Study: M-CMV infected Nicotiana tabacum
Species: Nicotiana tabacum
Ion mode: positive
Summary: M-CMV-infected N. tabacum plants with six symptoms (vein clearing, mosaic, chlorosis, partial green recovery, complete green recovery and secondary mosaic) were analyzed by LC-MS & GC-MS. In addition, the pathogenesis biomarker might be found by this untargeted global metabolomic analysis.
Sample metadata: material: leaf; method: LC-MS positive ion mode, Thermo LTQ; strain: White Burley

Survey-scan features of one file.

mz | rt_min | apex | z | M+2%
670.5 | 4.55 | 2.0e4 | - | -
221.2 | 4.55 | 1.9e4 | - | -
402.4 | 4.55 | 1.7e4 | - | -
579.5 | 4.55 | 1.6e4 | - | -
699.5 | 4.55 | 1.6e4 | - | -
903.6 | 4.55 | 1.4e4 | - | -
812.7 | 4.55 | 1.4e4 | - | -
420.3 | 4.55 | 7.7e4 | 1 | -
728.2 | 4.55 | 2.6e4 | 1 | -
278.4 | 4.55 | 2.6e4 | - | -
821.3 | 4.55 | 2.5e4 | - | -
843.7 | 4.55 | 2.3e4 | - | -
838.8 | 4.55 | 2.2e4 | 1 | -
880.1 | 4.55 | 2.0e4 | - | -
357.3 | 4.55 | 1.8e4 | - | -
837.7 | 4.55 | 1.6e4 | - | -
813.9 | 4.55 | 1.5e4 | - | -
807.0 | 4.55 | 1.4e4 | - | -
999.6 | 4.55 | 1.4e4 | - | -
831.3 | 4.56 | 2.1e4 | - | -
734.7 | 4.56 | 1.4e4 | - | -
823.4 | 4.57 | 6.7e4 | 1 | 18
454.7 | 4.57 | 5.1e4 | 1 | -
845.4 | 4.57 | 4.2e4 | - | -
522.4 | 4.57 | 2.7e4 | - | -
501.4 | 4.57 | 2.3e4 | - | -
881.2 | 4.57 | 2.2e4 | - | -
332.2 | 4.57 | 1.8e4 | - | -
826.4 | 4.57 | 1.8e4 | - | -
536.2 | 4.57 | 1.8e4 | - | -
479.2 | 4.57 | 1.7e4 | - | -
838.2 | 4.57 | 1.5e4 | - | -
669.4 | 4.57 | 1.4e4 | - | -
578.2 | 4.57 | 1.4e4 | - | -
461.5 | 4.57 | 2.6e4 | - | -
922.0 | 4.57 | 2.1e4 | - | -
852.8 | 4.57 | 1.6e4 | 1 | -
377.3 | 4.58 | 4.0e4 | 1 | -
312.4 | 4.58 | 3.3e4 | - | -
868.4 | 4.58 | 2.9e4 | - | -
702.1 | 4.58 | 1.6e4 | - | -
290.3 | 4.58 | 3.4e4 | - | -
214.1 | 4.58 | 3.1e4 | - | -
623.6 | 4.58 | 3.0e4 | - | -
236.1 | 4.58 | 2.7e4 | - | -
289.2 | 4.58 | 2.2e4 | - | -
707.6 | 4.58 | 2.0e4 | - | -
848.5 | 4.58 | 1.7e4 | - | -
358.2 | 4.58 | 1.6e4 | - | -
792.5 | 4.58 | 1.6e4 | - | -
483.1 | 4.58 | 1.5e4 | - | -
448.2 | 4.58 | 1.4e4 | - | -
295.5 | 4.59 | 3.1e4 | - | -
288.2 | 4.59 | 2.3e4 | - | -
215.2 | 4.59 | 1.6e4 | - | -
761.3 | 4.59 | 1.5e4 | 1 | -
256.1 | 4.60 | 6.3e4 | - | -
272.3 | 4.60 | 1.9e4 | - | -
293.3 | 4.60 | 1.5e4 | - | -
827.6 | 4.61 | 4.8e4 | 1 | -
370.5 | 4.61 | 2.8e4 | - | -
503.2 | 4.61 | 2.4e4 | - | -
886.6 | 4.61 | 2.0e4 | - | -
450.2 | 4.61 | 1.8e4 | - | -
271.6 | 4.61 | 1.6e4 | - | -
511.4 | 4.61 | 1.4e4 | - | -
372.1 | 4.61 | 7.4e4 | - | -
268.1 | 4.61 | 5.5e4 | - | -
371.2 | 4.61 | 4.4e4 | - | -
341.6 | 4.61 | 1.8e4 | - | -
415.3 | 4.61 | 1.8e4 | - | -
803.2 | 4.61 | 1.5e4 | - | -
440.0 | 4.62 | 6.5e4 | 1 | -
207.2 | 4.62 | 4.2e4 | - | -
230.2 | 4.62 | 3.5e4 | - | -
254.2 | 4.62 | 3.3e4 | - | -
267.2 | 4.62 | 2.4e4 | - | -
255.3 | 4.62 | 2.4e4 | - | -
240.2 | 4.62 | 2.2e4 | - | -
282.0 | 4.62 | 1.9e4 | - | -
504.8 | 4.62 | 1.7e4 | - | -
277.2 | 4.62 | 1.5e4 | - | -
709.5 | 4.62 | 1.5e4 | - | -
324.2 | 4.62 | 1.3e4 | - | -
144.1 | 4.63 | 1.7e4 | - | -
386.2 | 4.63 | 3.5e4 | - | -
968.0 | 4.63 | 2.6e4 | - | -
703.3 | 4.63 | 2.6e4 | - | -
831.3 | 4.63 | 2.5e4 | - | -
373.2 | 4.63 | 2.2e4 | - | -
800.3 | 4.63 | 2.0e4 | - | -
759.5 | 4.63 | 1.7e4 | - | -
776.5 | 4.63 | 1.3e4 | - | -
473.4 | 4.64 | 6.6e4 | - | -
389.1 | 4.64 | 6.1e4 | - | -
391.2 | 4.64 | 5.3e4 | - | -
388.4 | 4.64 | 4.4e4 | - | -
836.8 | 4.64 | 4.2e4 | - | -
395.2 | 4.64 | 3.0e4 | - | -
387.4 | 4.64 | 3.0e4 | - | -
160.3 | 4.64 | 1.9e4 | - | -
772.8 | 4.64 | 1.6e4 | - | -
326.3 | 4.64 | 1.5e4 | - | -
395.4 | 4.65 | 2.1e4 | - | -
462.3 | 4.65 | 2.0e4 | - | -
724.6 | 4.65 | 1.5e4 | - | -
646.3 | 4.65 | 1.4e4 | - | -
692.6 | 4.65 | 2.6e4 | - | -
192.2 | 4.65 | 1.9e4 | - | -
325.2 | 4.65 | 1.4e4 | - | -
692.2 | 4.66 | 4.8e4 | - | -
697.6 | 4.66 | 4.3e4 | 1 | -
261.2 | 4.66 | 4.0e4 | 1 | -
296.0 | 4.66 | 3.0e4 | - | -
179.3 | 4.66 | 2.8e4 | - | -
217.0 | 4.66 | 2.7e4 | - | -
442.2 | 4.66 | 2.5e4 | 1 | -
239.2 | 4.66 | 2.4e4 | - | -
320.3 | 4.66 | 1.9e4 | - | -
148.0 | 4.66 | 1.9e4 | - | -
672.5 | 4.66 | 1.5e4 | - | -
643.6 | 4.66 | 1.4e4 | - | -
541.6 | 4.66 | 1.4e4 | - | -
337.3 | 4.67 | 5.9e4 | - | -
313.5 | 4.67 | 5.0e4 | - | -
501.5 | 4.67 | 2.8e4 | - | -
270.3 | 4.67 | 2.2e4 | - | -
872.1 | 4.67 | 1.5e4 | - | -
403.6 | 4.67 | 1.4e4 | - | -
426.3 | 4.68 | 6.2e4 | 1 | 16
269.3 | 4.68 | 5.7e4 | - | -
105.2 | 4.68 | 4.5e4 | - | -
431.3 | 4.68 | 2.9e4 | - | -
335.2 | 4.68 | 2.3e4 | - | -
776.8 | 4.68 | 1.6e4 | - | -
284.2 | 4.68 | 1.5e4 | - | -
358.3 | 4.68 | 1.4e4 | - | -
669.3 | 4.68 | 1.3e4 | - | -
809.4 | 4.68 | 1.7e4 | - | -
788.4 | 4.68 | 1.4e4 | - | -
471.4 | 4.69 | 4.5e4 | 1 | -
631.5 | 4.69 | 2.7e4 | - | -
626.2 | 4.69 | 2.6e4 | 1 | -
762.4 | 4.69 | 1.7e4 | - | -
695.5 | 4.69 | 1.7e4 | - | -
904.1 | 4.69 | 1.5e4 | - | -
390.4 | 4.70 | 4.5e4 | - | -
174.1 | 4.70 | 4.0e4 | - | -
92.3 | 4.70 | 3.2e4 | - | -
734.2 | 4.70 | 2.8e4 | - | -
363.4 | 4.70 | 2.8e4 | 1 | -
436.3 | 4.70 | 2.7e4 | - | -
473.5 | 4.70 | 2.4e4 | - | -
677.1 | 4.70 | 2.2e4 | - | -
115.1 | 4.70 | 1.9e4 | - | -
152.1 | 4.70 | 1.9e4 | - | -
815.6 | 4.70 | 1.7e4 | - | -
648.2 | 4.70 | 1.7e4 | - | -
411.5 | 4.70 | 1.6e4 | - | -
453.5 | 4.70 | 1.5e4 | - | -
474.2 | 4.71 | 7.4e4 | 1 | -
389.4 | 4.71 | 6.0e4 | - | -
235.1 | 4.71 | 5.7e4 | - | -
118.0 | 4.71 | 3.3e4 | - | -
191.1 | 4.71 | 1.8e4 | - | -
793.7 | 4.71 | 1.7e4 | - | -
129.0 | 4.71 | 1.7e4 | - | -
794.6 | 4.71 | 1.6e4 | - | -
789.6 | 4.71 | 1.4e4 | - | -
236.1 | 4.71 | 2.9e4 | - | -
880.1 | 4.71 | 2.6e4 | - | -
890.0 | 4.71 | 2.1e4 | - | -
524.5 | 4.71 | 2.0e4 | - | -
884.9 | 4.71 | 1.9e4 | - | -
241.2 | 4.71 | 1.8e4 | - | -
295.3 | 4.72 | 3.6e4 | - | -
663.9 | 4.72 | 1.9e4 | - | -
669.7 | 4.72 | 1.7e4 | - | -
286.4 | 4.72 | 1.5e4 | - | -
339.4 | 4.73 | 5.4e4 | - | -
338.3 | 4.73 | 2.8e4 | - | -
794.2 | 4.73 | 2.4e4 | - | -
518.2 | 4.73 | 2.0e4 | - | -
212.2 | 4.73 | 1.8e4 | - | -
879.2 | 4.73 | 1.6e4 | - | -
107.0 | 4.73 | 1.4e4 | - | -
540.3 | 4.74 | 3.2e4 | - | -
877.3 | 4.74 | 2.3e4 | 1 | -
303.5 | 4.74 | 2.2e4 | - | -
521.3 | 4.74 | 1.9e4 | 1 | -
157.1 | 4.74 | 1.8e4 | - | -
317.3 | 4.74 | 1.8e4 | - | -
517.8 | 4.74 | 1.7e4 | - | -
538.4 | 4.74 | 1.4e4 | - | -
520.3 | 4.74 | 1.4e4 | - | -
176.1 | 4.74 | 1.4e4 | - | -
587.5 | 4.74 | 1.4e4 | - | -
300.3 | 4.75 | 3.1e4 | - | -
588.2 | 4.75 | 2.6e4 | - | -
503.2 | 4.76 | 3.8e4 | - | -
